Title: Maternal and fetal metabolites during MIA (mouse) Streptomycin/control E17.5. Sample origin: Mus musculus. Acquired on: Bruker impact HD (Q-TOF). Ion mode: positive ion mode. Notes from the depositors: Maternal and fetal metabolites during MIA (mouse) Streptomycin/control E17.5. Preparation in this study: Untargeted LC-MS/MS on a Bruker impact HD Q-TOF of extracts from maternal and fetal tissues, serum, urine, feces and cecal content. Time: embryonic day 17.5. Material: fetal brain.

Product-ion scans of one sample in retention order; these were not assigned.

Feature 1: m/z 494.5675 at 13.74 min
494.5705  1000
90.9777  45
80.9519  38
429.4711  38
492.2979  35
170.0970  29
287.1743  29
190.9062  26
132.8375  25
158.9681  20
270.3196  20
445.9342  20
451.1093  20
137.1121  19
270.9754  19
298.9735  19
449.2381  19
456.9620  19
254.2472  18
470.9479  17
492.2536  17
310.8213  16
390.0689  15
479.2964  15
426.7996  14
489.8286  14
186.9963  13
236.7969  13
440.4082  13
492.4407  13
454.9201  12
492.3828  11
413.0003  10

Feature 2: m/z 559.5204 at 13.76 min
559.5177  1000
515.3259  27
184.8893  26
133.0951  21
306.2642  19
183.0646  18
261.1658  17
556.4479  17
90.9737  16
228.1382  16
322.2468  16
351.0136  15
352.8098  15
556.8988  15
87.0460  15
140.0666  15
215.1890  15
255.0174  15
470.3161  15
208.9136  14
350.1462  14
390.9602  14
371.2343  13
155.0674  12
375.2567  12
387.2701  12
134.9990  12
203.1225  12
280.2678  12
391.1681  12
455.9713  12
369.2293  11
417.2646  11
270.8156  11
500.0073  11
521.3736  11

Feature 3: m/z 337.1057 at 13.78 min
337.1041  1000
135.0033  157
270.9799  155
335.2199  134
335.1950  128
299.1408  111
80.9499  82
269.0315  79
117.9588  73
277.2869  73
319.2513  73
136.0060  70
173.0182  67
165.1243  61
335.1315  52
319.2838  50
335.2539  50
334.9935  44
299.0266  32

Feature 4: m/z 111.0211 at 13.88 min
106.0163  1000
97.0116  744
107.0133  721
97.0723  395
89.0007  314
109.0230  291
111.0176  256

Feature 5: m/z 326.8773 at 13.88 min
90.9770  1000
158.9655  673
279.9066  575
243.8832  207
261.8965  207
283.1624  192
281.8988  171
284.1575  171
120.9882  155
190.9708  155
229.1050  145
235.9035  145
251.9180  145
325.3412  145
228.8966  140
191.0283  135
88.0787  130
218.9050  130
297.0795  130
311.2447  124
325.2163  119
135.0021  114
242.9837  114
324.9986  114
118.9643  109
204.1338  104
257.1304  98
233.9068  83
238.8805  67
190.9016  62
263.8875  57

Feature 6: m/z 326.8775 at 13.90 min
90.9773  1000
158.9681  320
263.8896  220
279.9043  220
261.8969  185
243.8865  167
284.9083  141
233.9087  138
90.9542  100
258.8755  94
263.0525  88
212.8815  82
324.3351  82
253.9038  79
280.9122  73
210.8853  70
285.1258  65
272.9635  62
283.1583  62
116.9716  59
281.8608  59
262.9450  56
215.8909  53
241.9842  53
232.8710  50
264.8886  50
284.2399  50
245.0700  47
261.8635  47
302.8641  41
134.0193  35
280.9593  35

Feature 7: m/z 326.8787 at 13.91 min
90.9768  1000
158.9621  483
279.9063  162
261.8972  149
251.9130  136
190.9029  128
159.9680  123
285.9203  120
263.8915  110
192.0742  94
260.9550  89
286.9928  89
158.0176  84
263.2394  81
203.1266  76
91.9803  73
135.0033  73
286.9105  73
242.9734  65
108.9860  63
245.8869  63
262.8971  63
142.9903  57
309.2206  57
234.9086  55
244.1528  55
211.8834  52
325.2713  52
225.0928  50
239.0786  50
240.8843  50
281.8848  47
263.9991  44
283.1534  44
284.9932  44
243.8846  42

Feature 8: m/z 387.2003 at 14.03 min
387.2010  1000
385.2580  582
341.1982  166
82.9451  101
135.0090  57
251.0079  57
148.9377  55
343.2145  55
349.9846  55
275.1590  51
349.8501  49
80.9479  46
356.9903  46
300.1564  44
350.0105  44
80.9324  42
134.0215  42
144.1029  42
385.2237  42
186.9713  40
330.6670  40
216.7765  38
341.1441  38
132.9852  36
318.9741  34
323.2212  34
344.7971  32
384.9022  28
349.2180  26
330.3436  24

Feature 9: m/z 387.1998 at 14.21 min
387.2049  1000
385.2604  530
385.2952  202
218.9178  191
326.9119  101
304.7632  96
325.2493  93
339.2218  87
101.0693  79
155.0040  74
216.9275  74
276.9607  74
296.3434  74
146.9133  68
385.3603  66
382.9564  60
80.9471  57
116.9711  57
299.1921  55
90.9759  52
341.1932  52
270.9753  49
134.9990  38
137.0057  36
283.1525  36
191.0346  33

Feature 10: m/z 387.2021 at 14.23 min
387.1989  1000
385.2584  221
341.1963  113
385.2904  105
216.9248  55
119.0883  54
80.9490  47
184.8951  42
384.9636  33
115.9620  32
176.0409  31
342.2088  30
135.0011  29
162.0228  27
190.9086  26
249.9223  26
101.0687  24
283.1567  24
218.9202  23
254.9836  23
319.2212  21
325.0035  21
343.2129  21
366.9787  21
385.1982  20
154.1029  19

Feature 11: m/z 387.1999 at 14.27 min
387.2019  1000
385.2618  317
216.9244  125
341.1926  121
80.9479  63
330.9076  48
150.1239  44
162.9411  42
90.9757  41
227.0677  38
135.0034  36
184.8929  36
343.9829  36
374.3943  35
319.0056  32
358.1797  32
217.9248  30
342.1926  29
372.9729  29
270.9850  27
376.0267  27
218.9039  26
152.1103  24
160.0224  23
369.9730  21
273.9032  18
363.1446  17

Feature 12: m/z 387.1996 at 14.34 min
387.1967  1000
385.2584  364
385.2215  125
216.9205  105
385.2909  91
342.2007  80
385.1906  62
339.3202  47
127.1125  45
148.9558  45
325.2600  44
341.1905  44
90.9784  42
253.8824  40
280.9017  40
304.9699  40
385.0756  38
334.8886  36
219.9813  35
283.1500  35
369.2299  35
184.9843  31
271.0656  29
218.9194  25

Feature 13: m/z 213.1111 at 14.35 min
130.0869  1000
213.1107  369
97.1013  122
145.0450  95
153.1684  95

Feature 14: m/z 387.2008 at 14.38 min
387.2037  1000
385.2600  505
216.9278  176
385.2952  102
341.1855  91
385.3541  56
184.8898  47
218.9221  47
82.9478  44
147.0609  40
270.9773  40
384.3455  36
381.9384  35
342.1988  33
160.9631  22

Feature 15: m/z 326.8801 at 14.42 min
279.9088  1000
90.9769  880
158.9653  830
261.8994  710
284.9099  580
253.9710  420
284.1559  310
285.8970  310
190.9200  290
269.9175  280
134.0179  270
120.0005  260
309.9903  260
135.0032  250
155.0739  240
132.9890  230
190.9000  220
286.9170  200
235.8949  190
262.9020  190
286.9832  190
252.9109  180
253.9062  180
264.8926  180
304.0668  180
222.8654  170
285.1055  170
80.9470  160
283.1608  160
283.8654  160
280.9053  140
282.9042  130

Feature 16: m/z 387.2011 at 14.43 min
387.1999  1000
385.2578  606
135.0061  195
150.9547  151
82.9430  110
90.9777  107
342.2094  88
148.9849  81
320.8819  77
217.9187  74
295.1855  74
354.9046  74
252.8764  70
135.0389  66
216.9073  66
341.1628  62
341.2030  62
302.1722  55
283.1657  51
303.1546  51
361.0085  51
184.8869  48

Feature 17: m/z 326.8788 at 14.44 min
90.9770  1000
158.9649  704
261.8949  444
135.0050  236
190.8980  222
284.9107  162
281.9083  144
281.0697  134
263.8772  125
325.2965  120
268.1504  116
286.9797  116
258.8883  111
80.9455  107
115.9655  107
235.8958  107
262.9016  107
91.9805  102
283.1641  102
186.2251  97
279.9056  97
260.8814  93
263.0533  93
233.9059  88
245.8817  88
140.9724  83
325.1656  83
242.8663  79
216.8822  74
325.2355  74
198.8549  69
244.8913  65
286.8194  65

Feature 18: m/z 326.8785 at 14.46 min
90.9779  1000
158.9674  476
251.9139  210
238.8822  201
135.0069  192
261.9001  188
115.9663  127
168.8977  118
284.9137  118
82.9473  114
283.1547  114
243.8879  109
259.9855  109
183.1386  105
216.9287  100
194.1296  96
206.8975  96
215.8963  96
220.8648  96
279.1115  96
284.2975  96
133.9789  92
163.0818  92
229.0923  92
232.0043  92
233.9025  92
263.8885  87
285.1277  87
149.0813  83
262.9035  83
279.9098  79
284.9779  79
325.3348  74
235.9150  70
257.1204  70
208.9114  65

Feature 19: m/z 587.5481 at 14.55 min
587.5501  1000
560.9962  14
193.0012  14
226.9532  14
323.1713  14
559.0879  14
227.0800  13
170.9832  13
273.8919  13
529.8327  12
553.3605  12
584.2835  12
264.2691  12
482.9536  12
585.9261  12
270.9839  12
469.9208  12
194.9796  11
244.8522  11
208.9431  11
309.3356  11
324.8980  11
90.9785  10
136.0385  10
585.4454  10
198.9710  10
452.8260  10
320.8032  9
567.2699  9
214.9433  9
585.0510  9
585.3235  9
585.5309  9
380.9579  8
474.9461  8
527.3649  8

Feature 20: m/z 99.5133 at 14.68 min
97.0106  1000
98.0097  351
88.0028  145
88.1215  103
84.9470  80
89.0011  62
79.9993  57

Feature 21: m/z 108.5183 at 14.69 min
98.0142  1000
96.0098  542
87.0053  402
106.0150  385
88.0059  179
97.0103  158
99.0157  73
100.0145  71
95.0106  60
85.0086  54
76.9986  52
102.9495  48
98.9656  41
105.0911  26

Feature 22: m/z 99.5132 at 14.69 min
97.0107  1000
88.0050  276
98.0085  129
87.0071  87
89.0031  86
96.0101  72
95.9615  24
87.1080  22
92.9511  20

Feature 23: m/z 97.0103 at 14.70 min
87.0060  1000
97.0131  323
94.0154  170
88.0027  93

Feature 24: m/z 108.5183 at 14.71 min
96.0103  1000
87.0046  994
98.0135  397
106.0175  204
105.0154  183
97.0097  170
95.0139  115
77.9996  82
89.9510  77
86.0108  52
88.0041  49
99.0010  45
104.9926  45
88.9531  36
87.1241  35
95.0320  35

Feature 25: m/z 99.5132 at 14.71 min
97.0100  1000
96.0109  915
87.0040  767
88.0061  473
98.0086  316
89.0030  160
90.9497  107
84.0409  60
92.0825  60
89.9631  54
92.9501  53
79.0049  51
90.9333  43

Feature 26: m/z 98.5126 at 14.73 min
96.0103  1000
87.0045  838
97.0107  547
88.0053  103
95.0144  81
90.9485  74
76.9324  50
88.0222  43
91.8912  43
90.0130  42
86.0058  36
77.9975  32
88.9982  31

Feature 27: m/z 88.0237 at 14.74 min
77.9989  1000
86.0066  492
85.0071  254
74.9370  131

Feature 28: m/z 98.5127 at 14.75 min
87.0048  1000
96.0099  975
97.0104  251
88.0069  67
77.9991  57
95.0108  53
90.0052  43
90.9493  39
87.0472  38
95.9784  37
82.9965  30
82.0159  24

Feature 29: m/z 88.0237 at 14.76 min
86.0056  1000
78.0005  315
74.9377  189

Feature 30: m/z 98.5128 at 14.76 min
96.0105  1000
87.0044  794
90.9475  172
95.0131  98
88.0046  86
86.0053  67
88.0254  47
78.9997  24
78.0016  24
89.9926  23
78.0613  22
88.9684  21
